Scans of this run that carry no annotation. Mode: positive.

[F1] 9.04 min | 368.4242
strong (>30%): 368.425
medium (5-30%): 105.068 159.099 175.176 184.890 206.827 206.919 228.231 235.896 267.106 268.261 272.816 300.851 310.885 321.775 322.806 324.320 324.885 326.226 349.894 366.113
weak (<5%): 149.130 277.850 321.850 340.421 366.311

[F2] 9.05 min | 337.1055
strong (>30%): 139.152 168.035 184.169 216.081 303.276 320.289 337.103
medium (5-30%): 151.996 156.139 226.215 228.054 230.951 294.205 335.181

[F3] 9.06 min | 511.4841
strong (>30%): 408.420 511.484
medium (5-30%): 90.978 91.978 111.052 168.920 181.944 184.891 200.138 211.210 250.796 252.868 254.249 255.232 269.251 278.795 289.271 296.854 310.310 341.004 348.902 365.120 408.480 409.423 410.428 435.362 463.774 466.101 468.783 489.806 493.440 507.816 509.857
weak (<5%): 132.102 332.823 426.818

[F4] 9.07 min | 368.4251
strong (>30%): 368.425
medium (5-30%): 104.009 132.990 184.890 224.907 254.870 268.267 309.218 324.327 325.340 339.185
weak (<5%): 351.361

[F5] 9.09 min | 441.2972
strong (>30%): 142.936 221.148 284.819 302.823 349.846 352.024 353.189 371.167 376.243 389.704 392.874 398.703 425.333 439.237 439.333
medium (5-30%): 354.419

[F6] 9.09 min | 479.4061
strong (>30%): 441.296 479.408
medium (5-30%): 99.117 140.070 168.097 179.076 184.887 190.896 226.957 229.163 233.989 240.018 241.931 282.218 284.805 311.120 338.033 399.299 418.253 432.902 436.753 441.833 444.457 448.847 459.285 477.399
weak (<5%): 363.334 441.369

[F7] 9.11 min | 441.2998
strong (>30%): 284.812 441.304
medium (5-30%): 107.986 108.035 108.068 140.964 171.007 181.872 190.998 200.955 226.957 241.088 264.032 322.774 324.004 353.675 396.242 398.412 398.811 399.403 402.213 422.362 423.257 423.368 434.074 439.159 439.321

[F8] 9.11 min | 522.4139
strong (>30%): 522.413
medium (5-30%): 107.068 117.088 128.096 168.038 177.113 183.218 187.897 188.900 190.901 204.177 214.060 238.938 253.008 262.838 275.209 284.824 299.353 307.149 352.794 353.806 356.324 373.737 381.329 413.272 418.355 425.145 431.774 452.143 460.198 479.398 490.290 492.333 505.289 520.580 520.616

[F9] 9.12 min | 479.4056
strong (>30%): 479.404
medium (5-30%): 80.948 117.088 138.003 158.966 184.893 190.899 207.014 211.043 220.124 235.189 258.185 263.854 271.957 281.194 284.812 297.814 298.827 302.837 323.132 327.330 343.767 421.370 432.282 436.392 436.675 441.301 446.711 447.858 461.397 462.769 470.266 477.306
weak (<5%): 473.700

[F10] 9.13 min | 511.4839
strong (>30%): 408.422 409.421 511.483
medium (5-30%): 80.942 111.119 132.107 168.928 174.007 202.185 216.929 218.892 242.231 254.106 268.841 296.094 298.944 312.265 342.784 379.010 408.159 408.308 408.786 409.458 412.286 448.818 464.361 466.308 490.817 509.867
weak (<5%): 369.782 381.330 408.496 431.039 442.013 486.677 487.818

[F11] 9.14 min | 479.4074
strong (>30%): 107.969 133.085 168.039 169.050 250.859 262.220 441.298 441.858 477.819 479.407
medium (5-30%): 82.947 85.103 162.913 205.047 238.874 268.307 269.807 341.217 380.400 381.332 412.294 414.849 432.708 446.711 477.224 477.363
weak (<5%): 460.198

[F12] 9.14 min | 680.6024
strong (>30%): 327.077 383.142 439.210 440.212 495.263 551.328 601.461 601.504 602.467 607.384 663.451 664.453
medium (5-30%): 113.132 117.088 133.084 155.963 177.110 189.109 190.904 213.218 216.917 251.049 257.254 282.833 336.307 352.801 384.150 390.755 434.351 496.278 540.280 552.328 601.676 642.992 665.467 678.609

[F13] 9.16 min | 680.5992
strong (>30%): 383.143 439.202 495.267 496.271 551.322 601.468 607.392 663.454 664.463 665.462 680.607
medium (5-30%): 89.054 97.098 148.126 170.197 226.963 257.251 259.157 327.072 327.104 343.870 345.298 345.768 363.175 384.144 384.779 440.204 458.735 515.507 527.282 552.331 607.493 608.397 663.228 663.517 677.956

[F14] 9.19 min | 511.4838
strong (>30%): 408.419
medium (5-30%): 80.946 101.072 136.977 139.939 140.068 183.958 184.890 188.034 206.891 221.069 226.951 236.205 238.214 253.214 254.227 282.974 289.238 312.264 312.816 339.248 342.876 344.800 352.794 385.708 409.424 410.432 425.297 429.769 430.330 447.821 470.387 489.803 493.402 505.826 511.480

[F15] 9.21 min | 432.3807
strong (>30%): 314.066 432.378
medium (5-30%): 127.151 163.152 184.893 195.998 218.919 229.007 252.882 253.876 253.901 263.826 308.719 332.813 365.289 384.760 390.050
weak (<5%): 322.136

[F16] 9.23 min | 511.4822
strong (>30%): 408.421 511.483
medium (5-30%): 76.081 89.062 90.976 112.088 146.062 168.041 186.896 191.905 210.913 216.929 270.297 271.232 272.222 285.815 303.834 304.837 309.289 342.261 372.163 373.249 382.322 408.462 409.421 410.411 429.315 441.144 441.758 442.878 443.196 469.865 471.396 495.382 509.543 509.867

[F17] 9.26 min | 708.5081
strong (>30%): 107.967 184.894 195.013 265.251 309.170 328.085 371.780 383.131 383.158 435.118 439.206 482.750 495.265 511.753 551.330 552.336 607.393 608.406 663.456 693.626 706.570 706.947 708.509
medium (5-30%): 105.070 183.107 264.901 327.072 332.997 358.782 491.932 497.272 500.808 610.520 632.329 664.467 701.271

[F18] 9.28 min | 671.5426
strong (>30%): 671.546
medium (5-30%): 117.091 118.099 147.105 169.042 173.077 184.893 191.999 215.106 257.247 283.265 284.808 291.138 307.268 320.297 333.825 335.120 336.679 337.804 366.136 367.808 397.232 402.831 404.025 412.739 414.862 480.796 500.737 506.676 509.441 557.870 592.365 624.595 641.371 669.472 669.937

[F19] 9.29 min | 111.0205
strong (>30%): 74.946 88.003 88.020 97.008 98.010 99.095 100.012 100.940 100.958 101.012 106.016 109.015
medium (5-30%): 89.002 94.855 107.017 109.111

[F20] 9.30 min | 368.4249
strong (>30%): 368.429
medium (5-30%): 80.948 97.065 127.074 168.041 173.007 180.871 184.885 216.927 217.032 219.172 254.249 267.276 268.262 324.330 324.366 325.344 326.346 334.153 342.784 349.345 366.372
weak (<5%): 305.938

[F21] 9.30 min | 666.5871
strong (>30%): 170.044 439.204 496.272 608.390 663.461 664.474 664.514 666.587
medium (5-30%): 87.043 103.072 119.072 133.085 134.084 158.962 169.197 170.197 175.110 177.796 191.897 227.209 251.143 284.836 303.824 312.388 327.082 327.971 366.270 377.217 495.266 527.297 551.335 553.339 637.847 648.201 664.571 664.981

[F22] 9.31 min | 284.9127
strong (>30%): 80.968 210.886 233.904 262.890 279.913
medium (5-30%): 130.967 202.867 204.871 215.883 216.918 222.876 235.906 240.228 243.887 251.906 252.910 261.900 281.911 283.151 283.218

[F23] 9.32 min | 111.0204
strong (>30%): 88.003 89.002 91.005 97.012 98.006 100.013 101.008 106.015 107.017 109.014 111.023
medium (5-30%): 100.035 109.069 109.146

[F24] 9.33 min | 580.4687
strong (>30%): 580.468
medium (5-30%): 89.060 90.980 117.056 268.262 274.158 293.109 302.834 412.759 537.429 577.417
weak (<5%): 184.887 205.102 208.912 242.845 320.293 327.697 337.106 340.792 342.865 345.770 354.072 362.316 376.850 397.811 404.861 452.719 521.324 533.023 540.784 561.350 565.446 577.952 578.502 578.650

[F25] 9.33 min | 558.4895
strong (>30%): 219.174
medium (5-30%): 88.076 133.055 147.020 161.132 163.111 176.196 187.037 203.144 204.149 214.020 215.071 219.216 220.181 247.883 251.959 294.203 295.236 298.164 313.288 319.294 322.233 322.921 337.365 340.324 340.375 341.323 342.788 361.729 402.879 409.896 421.786 491.143 501.374 541.372 558.486

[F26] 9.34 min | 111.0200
strong (>30%): 88.007 97.009 98.009 99.952 100.013 106.013 109.019 111.019
medium (5-30%): 104.021 107.009

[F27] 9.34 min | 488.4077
strong (>30%): 107.971 154.875 242.253 244.847 375.215 453.789 488.403
medium (5-30%): 135.002 181.952 197.886 208.880 226.792 226.950 239.196 250.897 269.255 280.877 284.816 285.816 286.835 287.816 295.106 308.321 308.796 312.812 326.823 336.815 352.802 408.802 421.794 422.815 426.812 444.817 478.362 485.388 486.335

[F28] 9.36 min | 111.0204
strong (>30%): 88.003 97.006 100.010 101.050 106.016 107.011 109.015 111.021
medium (5-30%): 108.919

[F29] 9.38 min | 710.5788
strong (>30%): 102.058 132.984 163.147 184.895 199.168 200.194 283.184 316.855 409.763 433.362 471.711 517.779 543.672 565.644 577.808 669.597 708.518 710.576
medium (5-30%): 206.893 216.935 227.202 256.231 286.825 308.820 339.955 374.930 377.834 451.691 508.884 541.616 574.992 578.783 623.547 629.498 667.565 708.571

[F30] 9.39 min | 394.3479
strong (>30%): 394.348
medium (5-30%): 90.970 107.969 158.966 238.898 246.885 251.163 322.252 324.262 337.277 346.996 349.931 355.918
weak (<5%): 168.035 169.042 169.917 178.781 184.893 184.957 199.840 229.193 250.160 291.956 323.270 325.329 331.182 368.189 390.717

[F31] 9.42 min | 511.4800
strong (>30%): 111.136 139.945 162.910 216.899 219.176 370.737 408.422 409.417 511.478
medium (5-30%): 147.056 152.008 166.100 168.912 181.952 203.062 203.147 210.910 220.176 246.810 256.230 268.847 294.897 305.148 337.810 341.202 342.775 342.871 352.791 422.729 429.319 435.760 465.723 489.786 495.387 508.540 508.596

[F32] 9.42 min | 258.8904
strong (>30%): 76.077 90.976 104.007 152.096 174.075 175.094 191.916 236.898 253.909
medium (5-30%): 95.085 228.898 233.909

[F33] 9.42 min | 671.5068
strong (>30%): 671.508
medium (5-30%): 117.090 162.908 196.866 203.935 228.204 296.864 310.058 311.295 320.873 329.141 337.091 347.799 365.078 385.262 394.340 396.360 460.901 464.793 472.332 476.372 482.741 487.329 499.353 507.386 508.076 557.897 584.603 606.669 613.489 624.574 661.472 668.561 669.312 669.451 669.566

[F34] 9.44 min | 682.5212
strong (>30%): 682.522
medium (5-30%): 429.317 430.323
weak (<5%): 82.945 168.033 183.953 206.125 208.911 218.922 255.215 284.815 292.693 294.877 299.239 311.295 316.193 348.779 348.946 352.819 353.798 376.826 383.177 411.309 412.843 442.296 458.723 468.714 531.714 552.328 620.056 621.369 654.740 660.848 663.560 674.967 679.473

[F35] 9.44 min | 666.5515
strong (>30%): 90.974 112.037 171.139 199.168 332.772 453.750 554.451 613.312 629.702 664.449 664.672 666.549
medium (5-30%): 169.199 190.907 227.199 238.929 240.227 302.837 310.832 327.840 333.836 342.768 346.792 427.846 430.915 431.117 452.726 496.723 498.909 499.385 521.313 526.761 529.676 529.735 629.388 643.652

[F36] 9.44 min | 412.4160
strong (>30%): 76.074 107.967 135.120 176.927 190.906 191.902 276.879 297.241 336.835 369.196 376.162 389.786 394.408 395.408 410.487 412.421
medium (5-30%): 396.087 410.411
weak (<5%): 349.916

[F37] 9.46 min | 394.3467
strong (>30%): 394.346
medium (5-30%): 90.978 115.961 151.075 179.094 251.167 252.173 311.803 322.249 322.299 323.262 337.284 351.245
weak (<5%): 142.934 158.961 164.075 168.063 169.088 172.975 179.805 181.872 211.135 225.886 226.953 237.146 282.224 308.233 324.279 332.301 336.273 339.105

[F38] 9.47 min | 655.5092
strong (>30%): 588.542 655.509
medium (5-30%): 181.869 208.885 216.923 245.080 269.826 284.815 290.283 298.242 306.327 312.910 330.835 343.777 346.847 352.894 372.895 407.343 416.709 420.777 444.770 452.768 485.041 508.139 516.716 520.152 526.574 540.750 547.419 561.396 573.633 575.320 589.565 611.448 652.559 653.580

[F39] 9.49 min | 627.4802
strong (>30%): 627.482
medium (5-30%): 122.066 228.210 346.792 458.131
weak (<5%): 123.114 133.089 184.903 187.023 200.172 201.178 226.954 242.850 284.812 285.812 290.852 291.049 322.306 322.792 323.309 357.123 358.812 385.296 392.771 465.295 481.257 507.440 525.366 539.646 584.373 607.531 624.375 624.470 624.512 625.513 625.556

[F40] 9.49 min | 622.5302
strong (>30%): 199.170 227.203 622.523
medium (5-30%): 89.060 115.038 120.984 133.087 147.102 152.101 163.093 185.886 190.904 200.178 201.174 207.128 211.054 226.957 227.238 228.201 229.208 244.840 252.966 257.253 284.175 284.816 292.829 293.203 316.179 320.887 322.327 364.331 421.055 522.487 547.452 565.350 619.440

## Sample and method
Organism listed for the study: Homo sapiens
Mass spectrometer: maXis
Study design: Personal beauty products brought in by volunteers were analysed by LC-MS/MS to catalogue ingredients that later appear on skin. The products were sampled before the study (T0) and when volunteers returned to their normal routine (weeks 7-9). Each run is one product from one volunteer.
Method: UPLC-Q-TOF maXis positive mode
Material: personal beauty product
Study: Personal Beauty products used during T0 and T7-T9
